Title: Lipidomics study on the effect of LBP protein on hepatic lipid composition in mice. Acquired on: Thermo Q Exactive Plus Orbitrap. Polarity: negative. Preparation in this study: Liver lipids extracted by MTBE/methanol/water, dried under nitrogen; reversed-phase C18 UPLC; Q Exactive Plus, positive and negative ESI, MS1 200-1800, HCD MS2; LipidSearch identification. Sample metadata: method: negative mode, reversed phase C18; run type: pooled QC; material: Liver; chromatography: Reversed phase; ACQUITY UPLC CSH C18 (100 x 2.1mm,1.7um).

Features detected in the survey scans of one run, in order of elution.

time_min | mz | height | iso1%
6.42 | 905.4761 | 1.6e5 | 42
6.42 | 973.4649 | 1.0e5 | 58
6.42 | 917.5408 | 7.6e4 | 51
6.45 | 820.5689 | 9.0e4 | 58
6.45 | 955.5942 | 8.1e4 | -
6.47 | 905.5198 | 3.4e5 | 57
6.47 | 791.4872 | 1.6e5 | 42
6.47 | 847.5329 | 1.5e5 | -
6.49 | 731.3983 | 5.3e5 | 54
6.49 | 617.4215 | 4.6e5 | 35
6.49 | 607.3926 | 3.5e5 | 34
6.49 | 685.4086 | 3.1e5 | 38
6.49 | 896.5452 | 1.7e5 | 56
6.49 | 571.4155 | 1.1e5 | 36
6.49 | 277.1224 | 8.6e4 | -
6.49 | 548.4084 | 7.8e4 | 36
6.49 | 951.6353 | 7.4e4 | 64
6.52 | 757.4139 | 3.1e5 | 54
6.52 | 643.4378 | 2.9e5 | 40
6.52 | 522.3928 | 2.3e5 | 32
6.52 | 711.4245 | 2.1e5 | 37
6.52 | 633.4079 | 2.0e5 | -
6.52 | 901.5457 | 1.9e5 | 56
6.52 | 634.4117 | 1.9e5 | 53
6.52 | 816.5408 | 1.0e5 | 48
6.52 | 660.4273 | 9.5e4 | -
6.54 | 661.4397 | 3.4e5 | 37
6.54 | 686.4644 | 1.2e5 | 36
6.54 | 549.2198 | 1.1e5 | 54
6.54 | 597.4317 | 8.0e4 | -
6.56 | 822.5298 | 8.3e5 | 44
6.56 | 778.5032 | 7.5e5 | -
6.56 | 743.3985 | 3.0e5 | 48
6.56 | 629.4209 | 2.4e5 | 36
6.56 | 619.3927 | 1.7e5 | 36
6.56 | 697.4080 | 1.7e5 | 50
6.56 | 898.5460 | 1.2e5 | 46
6.56 | 1124.3764 | 9.8e4 | -
6.56 | 911.5065 | 9.8e4 | 46
6.56 | 646.4108 | 9.6e4 | 42
6.56 | 723.4249 | 8.2e4 | -
6.56 | 583.4156 | 7.4e4 | -
6.58 | 769.4205 | 1.2e5 | 58
6.58 | 655.4375 | 8.2e4 | 53
6.58 | 605.3777 | 7.5e4 | -
6.61 | 397.2050 | 3.8e5 | 28
6.61 | 442.2030 | 1.5e5 | -
6.61 | 1122.3785 | 9.1e4 | -
6.63 | 818.5555 | 2.7e5 | -
6.63 | 831.5045 | 1.1e5 | -
6.65 | 621.4379 | 4.5e5 | 36
6.65 | 611.4092 | 2.1e5 | 46
6.65 | 894.5875 | 9.5e4 | 53
6.65 | 937.5218 | 9.1e4 | 51
6.65 | 745.4703 | 8.0e4 | -
6.68 | 803.1974 | 3.2e5 | 65
6.68 | 797.4155 | 1.5e5 | 50
6.68 | 239.0596 | 1.2e5 | -
6.68 | 910.5842 | 1.1e5 | 72
6.68 | 223.0280 | 1.0e5 | -
6.68 | 806.1970 | 8.5e4 | 50
6.70 | 817.5036 | 7.9e5 | 54
6.70 | 881.5191 | 6.9e5 | 49
6.70 | 855.5037 | 3.4e5 | 43
6.70 | 683.4379 | 2.6e5 | 50
6.70 | 804.5193 | 2.4e5 | 52
6.70 | 754.5031 | 1.9e5 | 43
6.70 | 800.5453 | 1.4e5 | 43
6.70 | 919.6089 | 9.2e4 | 55
6.70 | 586.4518 | 8.8e4 | -
6.73 | 858.5516 | 3.2e5 | 47
6.73 | 778.5651 | 1.7e5 | 44
6.73 | 837.5182 | 9.4e4 | 55
6.75 | 796.5187 | 4.8e5 | 35
6.75 | 862.5821 | 2.4e5 | 44
6.75 | 767.4869 | 1.9e5 | 52
6.77 | 699.4331 | 1.8e5 | 49
6.77 | 808.4924 | 1.4e5 | 64
6.77 | 717.4700 | 1.2e5 | 54
6.80 | 604.4625 | 3.1e5 | 37
6.80 | 704.4506 | 1.5e5 | 42
6.80 | 846.5856 | 1.5e5 | 49
6.82 | 872.5453 | 9.7e5 | 56
6.82 | 882.5549 | 2.3e5 | 54
6.82 | 693.4954 | 2.0e5 | 49
6.82 | 752.4522 | 1.5e5 | 45
6.82 | 736.4574 | 1.0e5 | -
6.82 | 918.5417 | 9.0e4 | -
6.82 | 595.4037 | 7.6e4 | -
6.84 | 842.5556 | 6.8e5 | 52
6.84 | 887.5046 | 5.9e5 | 55
6.84 | 955.4927 | 2.4e5 | 55
6.84 | 204.8796 | 2.0e5 | -
6.84 | 780.5167 | 1.8e5 | 39
6.84 | 758.4755 | 1.6e5 | 46
6.84 | 1023.4802 | 1.4e5 | 59
6.84 | 205.1304 | 1.0e5 | -
6.84 | 877.4768 | 8.3e4 | 69
6.84 | 204.8858 | 8.1e4 | -
6.87 | 249.9776 | 4.6e5 | -
6.87 | 235.9258 | 4.1e5 | -
6.87 | 857.5188 | 3.2e5 | 52
6.87 | 840.5401 | 8.4e4 | -
6.89 | 866.5557 | 3.1e5 | 58
6.89 | 903.5594 | 9.7e4 | 50
6.89 | 919.6093 | 9.5e4 | 76
6.89 | 864.5409 | 9.1e4 | 40
6.91 | 913.5229 | 8.6e4 | 63
6.94 | 743.4872 | 1.4e6 | 49
6.94 | 652.4566 | 6.7e5 | 42
6.94 | 1370.7794 | 4.9e5 | 75
6.94 | 886.5825 | 1.9e5 | 44
6.94 | 870.5863 | 1.6e5 | 57
6.94 | 761.5462 | 9.0e4 | -
6.96 | 507.3876 | 2.2e5 | 36
6.96 | 990.5489 | 1.6e5 | 60
6.96 | 694.4309 | 1.5e5 | 33
6.96 | 664.4194 | 1.2e5 | 40
6.96 | 728.4511 | 7.4e4 | -
6.98 | 784.4928 | 1.1e6 | 48
6.98 | 793.5032 | 9.1e5 | -
6.98 | 794.5051 | 7.5e5 | -
6.98 | 772.5139 | 5.4e5 | 48
6.98 | 871.5485 | 2.5e5 | -
6.98 | 866.5153 | 1.8e5 | 61
6.98 | 846.5864 | 1.7e5 | 47
6.98 | 631.4373 | 7.6e4 | 38
6.98 | 860.5454 | 7.6e4 | -
7.00 | 869.5339 | 3.1e5 | 58
7.00 | 901.5454 | 2.2e5 | -
7.00 | 767.4873 | 1.3e5 | 58
7.00 | 920.5968 | 1.1e5 | 73
7.03 | 446.3765 | 5.1e5 | 32
7.03 | 704.4507 | 2.3e5 | 43
7.03 | 688.4562 | 8.9e4 | 48
7.03 | 898.5505 | 8.4e4 | -
7.03 | 696.4255 | 7.7e4 | 57
7.05 | 355.3217 | 2.8e5 | 19
7.05 | 831.5038 | 1.7e5 | 54
7.05 | 933.5369 | 1.5e5 | 55
7.05 | 756.4621 | 1.1e5 | -
7.05 | 810.5536 | 8.2e4 | -
7.07 | 645.5107 | 2.4e5 | 39
7.07 | 1151.7067 | 2.3e5 | 62
7.07 | 754.5031 | 2.0e5 | 49
7.07 | 691.5156 | 1.4e5 | 41
7.07 | 889.5208 | 1.2e5 | -
7.07 | 381.3374 | 1.2e5 | 27
7.07 | 732.4633 | 8.4e4 | -
7.07 | 1167.7015 | 7.7e4 | -
7.10 | 734.4775 | 3.9e5 | 39
7.10 | 863.5038 | 2.8e5 | 54
7.10 | 884.5281 | 2.1e5 | 43
7.10 | 931.4924 | 8.5e4 | 71
7.10 | 787.4979 | 7.6e4 | -
7.12 | 719.5350 | 1.4e6 | 43
7.12 | 778.5045 | 4.1e5 | 52
7.12 | 890.5177 | 3.5e5 | 51
7.12 | 630.4778 | 3.1e5 | 46
7.12 | 591.4676 | 1.3e5 | -
7.12 | 958.5054 | 1.1e5 | 54
7.14 | 745.5032 | 8.9e5 | 45
7.14 | 776.4870 | 1.2e5 | 63
7.14 | 681.4223 | 1.1e5 | -
7.14 | 656.4544 | 9.4e4 | -
7.14 | 801.5430 | 9.0e4 | -
7.17 | 837.4894 | 7.0e5 | 44
7.17 | 905.4773 | 2.1e5 | 53
7.17 | 902.5433 | 1.6e5 | 52
7.17 | 301.2182 | 9.6e4 | -
7.17 | 780.4152 | 8.1e4 | -
7.17 | 973.4662 | 7.4e4 | -
7.19 | 892.5321 | 5.5e5 | 57
7.19 | 712.4284 | 5.1e5 | 32
7.19 | 866.5563 | 1.9e5 | 48
7.19 | 949.5082 | 1.3e5 | 59
7.21 | 782.5345 | 3.5e5 | 45
7.21 | 780.5189 | 2.4e5 | 39
7.21 | 694.4306 | 2.4e5 | -
7.21 | 664.4206 | 1.7e5 | 43
7.21 | 960.5202 | 1.6e5 | 74
7.21 | 814.5210 | 1.2e5 | 45
7.21 | 206.1362 | 1.1e5 | -
7.24 | 842.5558 | 3.7e5 | 54
7.24 | 722.4987 | 1.8e5 | 47
7.24 | 902.4958 | 1.6e5 | 54
7.24 | 810.5301 | 1.4e5 | -
7.26 | 701.4276 | 4.5e5 | -
7.26 | 966.5492 | 3.8e5 | 55
7.26 | 1253.7724 | 2.4e5 | 99
7.26 | 806.5345 | 2.0e5 | 66
7.26 | 212.1363 | 1.8e5 | -
7.26 | 984.5203 | 1.6e5 | 63
7.26 | 792.5398 | 1.4e5 | -
7.26 | 804.5180 | 1.3e5 | -
7.26 | 788.5239 | 1.2e5 | -
7.26 | 813.5146 | 1.1e5 | -
7.26 | 224.6404 | 1.0e5 | -
7.26 | 212.3872 | 9.7e4 | -
7.26 | 1034.5361 | 9.3e4 | 54
